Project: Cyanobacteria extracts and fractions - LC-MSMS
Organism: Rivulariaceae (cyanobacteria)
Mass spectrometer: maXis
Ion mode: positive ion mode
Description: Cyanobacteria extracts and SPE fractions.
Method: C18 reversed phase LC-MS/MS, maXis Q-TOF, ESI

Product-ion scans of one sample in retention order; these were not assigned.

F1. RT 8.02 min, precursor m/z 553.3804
184.868	10
223.046	53
225.025	17
281.037	11
284.999	9
299.048	23
300.051	8
301.128	7
355.058	71
356.062	27
357.058	11
371.092	21
372.094	16
413.263	26
485.107	10
550.627	36
551.630	23
553.381	1000

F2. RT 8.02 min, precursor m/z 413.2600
97.068	67
170.980	98
171.986	43
188.994	137
301.128	541
302.134	70
413.259	1000

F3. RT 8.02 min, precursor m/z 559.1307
82.912	20
200.932	29
218.902	20
223.045	35
225.046	36
283.035	21
284.797	33
286.993	26
299.042	25
315.139	19
355.065	21
357.054	33
557.444	55
559.130	1000

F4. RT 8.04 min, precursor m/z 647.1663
118.023	14
142.916	19
184.868	43
223.047	16
225.025	22
241.042	18
264.251	13
299.051	19
315.067	18
357.064	31
361.021	21
371.086	26
502.493	25
520.497	13
565.416	13
569.384	13
644.473	15
647.164	1000

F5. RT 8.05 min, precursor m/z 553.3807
149.022	19
223.045	50
225.025	21
237.061	45
238.061	18
281.038	33
284.996	38
299.050	102
300.049	29
301.049	23
344.964	21
355.061	131
356.061	38
357.058	24
371.095	24
550.628	34
551.636	20
553.380	1000

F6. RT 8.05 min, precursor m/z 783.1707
223.045	11
225.022	8
284.796	11
300.043	8
356.058	17
357.059	29
358.063	13
389.330	8
573.150	13
574.148	19
575.134	9
647.158	17
778.580	10
779.583	118
780.589	41
781.196	52
781.586	15
783.171	1000

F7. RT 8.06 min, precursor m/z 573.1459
223.046	29
225.041	23
237.063	58
238.066	33
239.061	51
281.037	13
283.036	19
284.997	18
286.993	17
299.051	42
300.049	31
301.048	60
302.051	12
355.060	18
356.065	19
357.059	48
358.060	23
573.145	1000

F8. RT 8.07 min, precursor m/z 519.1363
147.040	127
149.020	364
167.032	268
221.066	62
223.045	57
225.025	151
239.078	102
281.037	345
282.038	98
283.020	88
299.049	1000
300.050	253
301.048	130
326.955	100
344.966	227
345.967	66
359.019	89
415.029	104

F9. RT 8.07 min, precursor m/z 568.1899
149.020	141
167.032	114
223.045	395
225.025	250
237.062	1000
238.063	235
239.061	107
281.037	336
284.996	305
299.049	856
300.049	217
301.047	124
355.060	664
356.062	232
357.058	130
359.019	117
371.092	115
415.032	109

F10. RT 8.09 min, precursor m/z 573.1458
223.046	22
225.039	20
237.062	67
238.064	33
239.061	53
283.035	22
284.998	14
286.994	18
299.050	36
300.050	28
301.047	61
302.048	15
355.060	17
356.061	20
357.059	50
358.060	17
361.018	14
573.145	1000

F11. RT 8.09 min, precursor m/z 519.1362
73.011	69
147.040	150
149.020	354
167.032	314
223.045	76
225.025	152
239.079	100
281.037	401
282.038	111
283.019	101
299.049	1000
300.050	271
301.047	133
326.955	117
344.967	255
345.967	88
359.019	77
415.030	92

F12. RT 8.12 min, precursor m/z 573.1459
223.047	29
225.034	21
227.021	15
237.063	51
238.064	48
239.059	60
268.980	13
283.035	24
285.000	22
286.992	14
299.050	40
300.050	32
301.047	65
302.047	25
355.061	18
356.067	20
357.056	46
573.145	1000

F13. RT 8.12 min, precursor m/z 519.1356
147.041	93
149.020	246
167.032	215
207.014	95
223.045	209
225.025	446
226.025	73
239.080	83
281.038	417
282.039	84
283.020	94
299.049	1000
300.051	203
301.047	121
344.966	172
345.969	62
359.020	83
415.032	56

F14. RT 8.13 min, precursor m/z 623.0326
289.930	39
291.925	36
331.944	101
333.940	38
351.952	63
353.944	41
393.964	155
413.970	109
415.967	118
455.983	141
457.984	38
475.991	185
477.986	295
478.984	36
540.004	756
541.004	106
558.015	258
623.032	1000

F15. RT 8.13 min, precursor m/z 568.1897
149.020	126
223.046	465
225.023	210
237.062	1000
238.064	313
239.061	142
266.986	98
281.036	351
284.999	255
299.048	854
300.052	235
301.048	133
310.298	92
355.059	524
356.062	260
357.056	178
359.018	97
415.028	137

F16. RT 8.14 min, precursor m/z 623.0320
289.930	66
291.925	46
331.944	120
351.952	72
353.944	44
373.954	47
393.964	250
395.958	41
413.970	159
415.967	130
455.982	192
457.978	46
475.990	195
477.986	355
540.003	934
541.007	94
558.016	284
623.032	1000

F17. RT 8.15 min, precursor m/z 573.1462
91.025	22
142.912	13
184.868	23
223.045	33
225.037	26
237.060	48
238.064	31
239.060	27
282.038	15
283.039	14
285.992	15
286.992	14
299.048	29
300.044	31
301.045	47
343.000	15
357.057	44
573.145	1000

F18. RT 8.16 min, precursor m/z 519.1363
73.010	78
147.040	125
149.020	300
167.033	536
223.047	92
225.025	323
239.079	128
281.037	400
282.037	141
283.018	102
299.050	1000
300.052	302
301.046	208
326.957	139
344.965	196
345.966	121
347.166	124
359.021	179

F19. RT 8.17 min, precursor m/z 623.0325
269.922	49
287.934	53
289.930	75
291.925	48
331.943	87
351.951	69
373.956	46
393.963	200
413.970	131
415.966	132
455.983	176
457.980	46
475.991	168
477.985	358
540.004	921
541.008	92
558.016	303
623.033	1000

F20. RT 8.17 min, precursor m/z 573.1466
80.996	24
173.131	49
184.867	63
225.040	23
237.063	81
239.064	43
281.032	26
283.032	25
299.045	77
300.049	25
301.048	103
345.960	27
346.786	24
346.959	22
356.059	39
357.057	47
372.241	22
573.148	1000

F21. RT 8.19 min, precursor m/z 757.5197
117.061	21
142.913	32
144.916	17
200.930	16
215.124	24
273.173	16
284.802	17
331.209	19
346.783	24
563.368	21
621.403	22
633.140	19
642.452	15
675.498	54
676.497	22
755.505	18
755.574	23
757.522	1000

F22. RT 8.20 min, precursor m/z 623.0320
289.931	80
291.927	45
329.948	43
331.943	111
351.951	91
353.945	46
393.962	268
395.960	46
413.970	147
415.967	131
455.982	189
457.977	52
475.990	228
477.985	406
540.004	982
541.008	110
558.016	306
623.032	1000

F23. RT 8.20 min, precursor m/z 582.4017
173.129	8
184.872	5
579.392	6
579.427	6
582.402	1000

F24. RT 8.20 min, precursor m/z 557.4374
73.010	18
107.054	18
117.061	32
153.138	22
184.868	71
223.054	19
225.026	31
226.938	22
299.047	36
300.046	28
342.755	18
346.787	30
352.794	18
355.062	93
357.063	31
555.426	34
557.436	1000

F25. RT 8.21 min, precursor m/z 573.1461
80.997	43
115.082	91
117.063	53
173.131	121
184.866	89
200.928	41
238.064	34
239.060	50
242.832	38
299.051	48
301.044	59
358.063	35
371.232	44
429.279	85
485.340	60
487.324	45
561.396	39
573.146	1000

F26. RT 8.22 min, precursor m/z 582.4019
173.131	5
184.868	7
582.401	1000

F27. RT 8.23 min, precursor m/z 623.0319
269.924	38
289.929	51
331.943	85
351.949	48
393.962	174
413.970	91
415.966	100
455.982	135
457.978	39
475.989	150
477.985	284
478.985	41
540.004	820
541.007	89
558.015	246
623.031	1000

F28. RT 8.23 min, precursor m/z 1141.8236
142.911	6
157.026	6
185.025	6
971.183	6
1139.759	9
1141.824	1000

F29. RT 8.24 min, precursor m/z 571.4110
115.083	377
116.086	172
117.062	298
173.131	1000
174.134	143
184.866	166
237.062	354
238.063	129
281.036	125
284.994	157
299.049	311
311.209	136
355.063	288
369.256	151
372.235	121
429.274	285
485.343	160
487.315	154

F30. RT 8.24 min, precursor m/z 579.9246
80.913	198
115.083	507
142.913	169
149.021	248
173.132	1000
184.864	150
214.137	178
216.903	164
231.175	244
284.800	307
339.180	153
346.782	224
352.797	146
429.277	214
483.300	150
577.147	364
577.424	226
578.144	153

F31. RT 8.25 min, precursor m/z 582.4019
173.132	13
582.401	1000

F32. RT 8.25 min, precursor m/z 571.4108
80.996	149
115.081	521
117.063	167
173.131	1000
207.080	144
225.022	107
231.178	144
237.062	178
299.048	175
311.207	185
356.058	130
369.250	184
371.095	135
371.229	124
429.276	261
445.311	88
485.339	146
487.320	157

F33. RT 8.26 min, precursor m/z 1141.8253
115.081	6
173.133	7
307.145	6
546.628	6
637.388	6
693.125	7
1138.660	6
1139.793	9
1141.825	1000

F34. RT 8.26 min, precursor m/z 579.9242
109.070	165
115.083	304
149.018	254
159.117	167
167.032	159
173.132	1000
175.116	180
184.864	368
185.868	133
214.137	235
320.853	188
346.775	139
359.019	142
429.273	182
554.245	135
566.063	173
566.273	283
577.138	433

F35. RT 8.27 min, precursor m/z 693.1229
142.912	12
149.018	9
184.868	11
223.044	8
239.076	8
299.047	11
352.802	9
359.017	10
361.012	12
420.985	10
491.056	13
633.143	20
634.146	8
635.154	11
637.390	18
691.363	9
691.456	18
693.119	1000

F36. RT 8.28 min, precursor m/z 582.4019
173.132	5
582.402	1000

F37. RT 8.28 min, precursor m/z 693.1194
167.031	7
291.187	5
299.050	11
301.044	6
357.058	7
402.974	6
418.990	10
419.986	5
420.787	6
420.986	14
633.153	23
634.150	9
635.367	5
637.383	8
690.455	5
691.359	6
691.468	9
693.118	1000

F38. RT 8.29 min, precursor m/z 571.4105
115.082	720
117.061	135
173.132	1000
174.131	131
177.066	435
207.081	541
231.176	172
237.062	372
283.138	174
289.217	111
299.050	265
301.048	109
355.062	187
369.259	212
388.273	110
429.276	122
503.353	185
569.449	121

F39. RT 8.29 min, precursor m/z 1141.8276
115.085	18
183.120	13
269.088	12
320.848	14
634.151	13
635.149	13
638.400	12
653.147	12
707.176	15
709.171	41
731.057	12
1139.730	13
1139.808	43
1141.825	1000

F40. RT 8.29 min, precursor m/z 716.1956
131.057	74
299.050	75
356.059	123
423.199	83
489.049	76
581.078	823
582.084	314
583.083	219
599.457	97
639.098	501
640.104	92
641.091	181
649.145	365
650.150	196
651.139	113
660.459	98
713.168	1000
714.162	447

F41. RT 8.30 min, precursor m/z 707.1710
223.046	27
224.046	11
225.039	12
284.996	14
286.994	10
299.049	26
300.050	12
301.048	18
355.060	38
356.061	32
357.059	52
358.058	15
359.020	17
360.020	13
361.018	22
373.090	16
431.081	18
707.171	1000

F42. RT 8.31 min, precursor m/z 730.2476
223.046	359
225.028	238
285.025	448
299.050	340
341.009	320
355.060	1000
356.060	373
357.060	222
359.020	646
360.021	288
371.093	461
429.083	355
430.083	259
467.098	871
468.100	266
469.098	249
541.121	404
542.119	263

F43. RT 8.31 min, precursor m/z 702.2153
223.046	399
225.026	149
266.984	98
281.038	150
284.996	276
297.070	108
299.049	414
300.050	121
341.008	158
355.061	1000
356.061	347
357.059	188
359.019	392
360.020	133
371.093	275
372.094	94
429.082	253
430.083	104

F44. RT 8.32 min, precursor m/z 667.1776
147.040	87
149.020	198
167.032	165
221.066	121
225.025	259
239.078	243
284.996	181
299.049	165
341.008	423
342.009	126
343.001	87
355.060	309
356.061	107
359.019	1000
360.020	312
361.017	181
429.083	261
430.083	112

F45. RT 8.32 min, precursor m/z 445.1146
73.011	213
91.024	81
147.040	253
149.019	568
150.020	84
167.032	449
207.014	135
225.025	515
226.026	102
299.049	84
324.977	208
341.008	449
342.008	145
342.991	203
343.989	89
359.019	1000
360.020	372
361.017	193

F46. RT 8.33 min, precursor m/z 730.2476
223.046	398
225.027	187
284.997	213
285.024	198
299.050	333
341.008	288
355.061	1000
356.060	375
357.059	216
359.019	697
360.020	281
361.018	184
371.093	363
429.083	417
430.084	288
431.080	199
467.097	333
541.121	271

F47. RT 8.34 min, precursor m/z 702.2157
223.046	389
225.026	157
266.985	106
281.038	160
284.996	255
297.070	95
299.050	408
300.050	99
341.008	186
355.061	1000
356.061	345
357.059	189
359.019	381
360.020	122
371.093	239
372.093	88
429.083	235
430.083	103

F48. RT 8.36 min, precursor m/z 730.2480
167.032	182
223.046	312
225.027	210
284.997	219
299.050	368
341.007	220
355.061	1000
356.060	420
357.058	260
359.020	653
360.020	329
361.018	240
371.093	246
429.084	452
430.083	303
431.082	167
467.098	254
541.121	221

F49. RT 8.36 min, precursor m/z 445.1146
73.011	311
91.024	118
147.040	304
149.020	681
150.021	97
167.032	572
168.033	106
207.014	152
225.025	661
226.026	142
299.049	117
324.976	242
341.008	492
342.008	140
342.990	274
359.019	1000
360.020	334
361.017	199

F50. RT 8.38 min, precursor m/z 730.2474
149.020	254
167.033	234
223.045	603
284.996	350
285.026	348
299.049	517
341.009	298
355.060	1000
356.062	429
357.059	276
359.019	629
360.019	316
371.093	437
429.081	547
467.098	892
468.096	308
541.119	650
542.122	361

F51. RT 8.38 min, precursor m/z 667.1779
73.010	99
147.040	90
149.020	191
167.032	184
221.066	127
225.025	261
239.078	254
284.996	203
299.049	164
341.008	372
342.008	124
355.061	294
356.061	107
359.019	1000
360.020	302
361.017	172
429.083	222
430.084	92

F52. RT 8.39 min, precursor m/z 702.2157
223.046	420
225.026	182
266.985	97
281.037	162
284.996	300
297.070	99
299.049	477
300.050	114
341.008	167
355.061	1000
356.061	365
357.058	193
359.020	449
360.020	141
371.092	259
372.093	94
429.083	234
430.083	99

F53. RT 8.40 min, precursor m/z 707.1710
223.045	27
224.046	11
225.039	13
284.997	17
286.994	15
299.050	23
300.050	17
301.047	21
355.060	42
356.062	34
357.059	61
358.059	15
359.020	17
360.020	13
361.016	24
373.089	16
431.081	13
707.171	1000

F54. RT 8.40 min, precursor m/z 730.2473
149.021	301
167.032	302
223.045	406
239.077	264
285.023	318
299.049	404
355.061	1000
356.061	356
357.057	237
359.019	641
360.017	275
371.095	299
429.081	424
430.080	252
467.095	607
468.100	237
534.969	335
541.118	521

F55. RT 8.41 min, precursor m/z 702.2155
223.046	414
225.025	162
266.984	100
281.037	161
284.996	280
297.070	88
299.050	450
300.050	118
341.008	167
355.060	1000
356.061	356
357.058	189
359.019	432
360.020	153
371.093	244
372.092	91
429.083	234
430.083	101

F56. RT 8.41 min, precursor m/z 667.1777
73.011	104
147.040	88
149.019	180
167.032	203
221.065	139
225.025	273
239.078	296
284.996	190
299.049	157
341.007	375
342.008	116
355.060	298
356.061	108
359.019	1000
360.020	343
361.018	193
429.083	248
430.084	113

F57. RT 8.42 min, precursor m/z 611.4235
115.082	5
173.131	12
223.044	5
355.061	14
356.059	5
611.424	1000

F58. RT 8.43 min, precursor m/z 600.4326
80.996	76
115.082	438
116.085	81
117.062	162
173.131	1000
174.134	99
185.112	105
231.179	226
233.157	62
289.222	69
311.207	74
369.252	128
371.230	180
387.265	72
427.294	65
429.276	137
487.316	111
543.385	74

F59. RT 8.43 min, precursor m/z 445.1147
73.011	342
147.040	259
149.020	620
167.032	432
168.034	143
184.866	135
207.014	260
225.025	539
226.027	150
299.051	80
324.976	270
341.008	388
342.006	157
342.990	218
343.986	103
359.019	1000
360.019	325
361.016	140

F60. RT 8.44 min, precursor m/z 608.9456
115.082	616
117.062	159
173.131	1000
174.132	128
185.112	248
214.137	168
223.045	211
231.178	226
266.985	113
284.995	232
289.223	109
355.061	747
356.063	151
371.092	262
371.233	206
429.085	114
429.279	189
487.321	129

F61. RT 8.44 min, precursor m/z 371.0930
73.010	231
149.020	102
167.031	116
184.868	92
207.013	77
225.024	196
226.029	59
266.984	397
267.983	79
268.963	111
281.036	121
284.996	1000
285.994	122
286.994	101
299.049	292
300.048	74
303.007	71
355.068	59

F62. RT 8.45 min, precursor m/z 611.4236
115.082	5
173.131	9
355.060	9
611.424	1000

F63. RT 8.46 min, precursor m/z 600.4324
80.997	77
115.082	484
117.062	192
173.131	1000
174.134	101
175.110	70
185.113	117
231.178	249
289.223	74
311.209	91
369.252	130
371.231	137
427.294	61
429.275	177
445.306	65
487.321	98
503.349	60
543.381	66

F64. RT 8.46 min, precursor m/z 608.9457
80.997	109
115.081	423
117.062	139
173.131	1000
174.134	103
185.113	170
214.137	178
223.046	165
231.179	275
284.994	125
313.185	116
355.059	637
356.061	126
371.092	198
371.229	133
429.275	123
445.309	82
607.413	89

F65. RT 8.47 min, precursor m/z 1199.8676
115.082	6
173.132	5
639.364	5
707.173	11
708.170	6
709.175	9
1197.849	6
1199.867	1000

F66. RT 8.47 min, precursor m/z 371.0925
73.010	200
91.023	112
167.035	90
184.868	128
225.025	189
266.986	292
267.985	104
268.964	212
270.966	61
281.036	199
283.023	95
284.996	1000
285.997	215
286.997	87
299.050	194
300.050	84
301.049	60
303.009	61

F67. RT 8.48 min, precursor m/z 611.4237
173.131	8
355.060	12
611.423	1000

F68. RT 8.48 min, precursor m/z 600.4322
80.997	118
115.082	468
117.061	98
173.131	1000
174.134	105
185.112	66
231.178	188
233.157	72
255.140	64
311.206	153
369.250	133
371.233	151
387.267	105
429.275	156
445.308	104
485.339	81
487.324	72
543.384	80

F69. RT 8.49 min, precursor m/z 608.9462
115.082	532
117.062	129
173.131	812
185.111	193
214.136	127
223.045	224
266.986	135
284.996	236
299.046	143
355.060	1000
356.059	215
357.061	106
359.019	163
371.092	276
429.083	183
429.273	103
445.308	94
533.436	86

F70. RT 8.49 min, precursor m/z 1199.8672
104.075	7
467.087	10
707.176	19
708.177	14
709.172	11
710.177	11
1197.233	6
1197.849	17
1199.868	1000

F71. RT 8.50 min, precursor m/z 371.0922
73.011	215
91.026	189
149.018	112
184.870	169
207.020	88
225.024	190
266.985	710
267.985	183
268.964	324
281.039	163
284.996	1000
285.996	259
286.994	178
299.049	483
300.048	123
301.052	125
303.011	112
355.061	112

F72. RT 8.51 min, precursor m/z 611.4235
173.130	9
223.045	6
284.996	9
355.059	26
356.059	9
371.093	9
533.430	7
611.424	1000

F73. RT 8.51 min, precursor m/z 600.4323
80.997	175
115.082	626
117.061	209
149.019	98
173.131	1000
174.133	138
231.177	325
311.205	172
369.253	159
371.234	109
387.264	93
429.283	139
445.305	99
485.341	79
487.320	131
503.351	110
521.431	95
543.384	79

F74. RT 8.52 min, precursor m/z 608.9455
80.996	91
115.082	190
173.131	268
223.047	258
225.028	123
266.981	123
284.997	72
299.050	187
355.061	1000
356.062	222
357.059	108
359.020	117
360.021	71
371.091	228
372.091	66
373.069	80
429.082	64
533.432	117
